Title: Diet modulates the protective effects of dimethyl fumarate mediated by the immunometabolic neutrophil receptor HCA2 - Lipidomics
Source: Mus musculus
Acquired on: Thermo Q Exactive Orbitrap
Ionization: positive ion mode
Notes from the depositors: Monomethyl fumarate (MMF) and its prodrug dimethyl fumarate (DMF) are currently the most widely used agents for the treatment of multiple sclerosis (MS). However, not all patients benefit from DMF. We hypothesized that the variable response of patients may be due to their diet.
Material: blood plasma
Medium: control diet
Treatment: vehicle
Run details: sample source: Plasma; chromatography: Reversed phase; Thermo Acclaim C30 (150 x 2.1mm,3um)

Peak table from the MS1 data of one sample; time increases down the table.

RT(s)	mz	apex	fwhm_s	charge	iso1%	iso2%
1119	919.7370	3.5e6	23	1	52	-
1119	914.7791	2.9e6	26	1	61	-
1119	845.6610	2.8e6	22	1	56	21
1119	1143.3674	2.2e6	9	1	97	72
1119	937.6661	1.9e6	19	1	64	32
1119	1142.3657	1.9e6	9	-	-	-
1119	842.7124	8.7e5	26	1	26	-
1119	712.6430	4.9e5	15	1	57	-
1119	615.4967	4.5e5	19	1	31	-
1119	958.7609	4.4e5	28	1	61	-
1119	717.5992	4.3e5	12	-	-	-
1119	936.8168	2.2e5	16	-	-	-
1122	923.7642	2.1e6	27	1	70	21
1122	892.7908	1.3e6	24	1	59	18
1122	990.7527	1.3e6	12	1	69	-
1122	995.7083	1.0e6	9	1	68	-
1122	1276.3506	7.3e5	9	1	124	-
1122	1279.3503	6.6e5	9	-	-	-
1122	888.6544	3.4e5	32	-	-	-
1122	861.6364	2.7e5	17	1	49	-
1122	925.7055	2.0e5	14	-	-	-
1123	897.7491	3.4e6	19	1	62	16
1123	871.7347	1.7e6	20	1	51	19
1123	857.7564	4.8e5	19	1	47	-
1123	875.7679	2.4e5	12	-	-	-
1123	686.5542	2.3e5	18	-	-	-
1123	920.8170	2.1e5	15	-	-	-
1126	601.5175	1.5e6	24	1	51	-
1126	863.6704	1.2e6	13	1	52	-
1126	889.6887	1.1e6	17	-	-	-
1126	1846.4070	8.9e5	15	1	138	-
1126	551.5019	4.7e5	20	1	37	-
1126	845.7195	3.7e5	15	1	75	-
1126	866.7741	3.7e5	20	1	58	-
1126	802.6895	3.0e5	23	-	-	-
1126	743.6147	2.9e5	18	-	-	-
1126	659.5931	2.3e5	18	-	-	-
1126	902.7818	2.0e5	23	-	-	-
1129	1872.4226	4.9e6	14	1	127	79
1129	597.4856	3.6e6	11	1	40	-
1129	884.7317	2.2e6	13	1	53	-
1129	858.7173	2.0e6	13	1	57	-
1129	1822.4085	1.8e6	22	1	148	-
1129	636.6628	1.7e6	11	-	-	-
1129	575.5017	1.6e6	23	1	51	-
1129	875.7106	1.3e6	26	1	61	-
1129	942.6730	1.2e6	14	-	-	-
1129	645.4853	1.1e6	14	1	53	-
1129	878.7206	9.9e5	18	1	49	-
1129	908.7883	7.2e5	13	1	51	25
1129	1896.4234	6.3e5	13	1	109	-
1129	947.6077	4.9e5	14	1	69	-
1129	829.7109	4.6e5	19	-	-	-
1129	1219.6569	4.6e5	14	-	-	-
1129	738.6593	4.5e5	13	1	47	-
1129	1817.4481	3.2e5	19	1	115	-
1129	884.7758	2.9e5	25	-	-	-
1129	1006.6699	2.8e5	25	-	-	-
1129	1770.3731	2.6e5	25	1	116	-
1131	1013.6950	8.5e6	11	1	67	46
1131	963.6808	6.8e6	19	1	68	31
1131	1922.4376	5.1e6	11	1	135	93
1131	647.5010	4.6e6	11	1	45	-
1131	1034.7886	3.2e6	11	1	51	23
1131	984.7737	2.5e6	16	1	65	31
1131	1042.7819	1.9e6	14	1	71	-
1131	764.6737	1.5e6	14	1	52	-
1131	791.6933	1.5e6	27	-	-	-
1131	1868.4697	1.3e6	11	-	-	-
1131	1065.7107	1.2e6	11	-	-	-
1131	983.7781	1.2e6	14	-	-	-
1131	1033.7909	1.1e6	11	-	-	-
1131	918.8079	1.1e6	27	1	82	-
1131	954.7518	1.0e6	14	-	-	-
1131	980.7662	1.0e6	11	-	-	-
1131	1151.6708	7.0e5	14	1	78	-
1131	1069.7985	6.5e5	11	-	-	-
1131	927.7318	6.5e5	11	-	-	-
1131	1867.4631	6.5e5	11	-	-	-
1131	862.7473	6.1e5	14	1	80	-
1131	828.7057	5.0e5	33	-	-	-
1131	1948.4531	4.7e5	14	1	95	-
1131	883.6767	4.0e5	23	1	77	-
1131	1156.8854	3.6e5	26	1	89	-
1131	666.6737	3.5e5	8	-	-	-
1131	549.4855	3.5e5	22	-	-	-
1131	1287.6428	3.2e5	14	-	-	-
1131	633.5771	3.0e5	14	-	-	-
1131	716.8775	2.9e5	28	-	-	-
1131	1720.3607	2.5e5	21	1	111	-
1131	960.7132	2.4e5	31	-	-	-
1131	866.7867	2.2e5	20	-	-	-
1131	569.4548	2.1e5	27	-	-	-
1134	769.6286	8.4e5	14	1	49	-
1134	1796.3901	7.2e5	21	1	131	-
1134	908.7345	5.0e5	25	-	-	-
1134	685.5510	4.5e5	23	-	-	-
1134	941.7951	4.3e5	16	-	-	-
1134	1048.7393	4.3e5	16	-	-	-
1134	834.7167	4.2e5	14	1	54	-
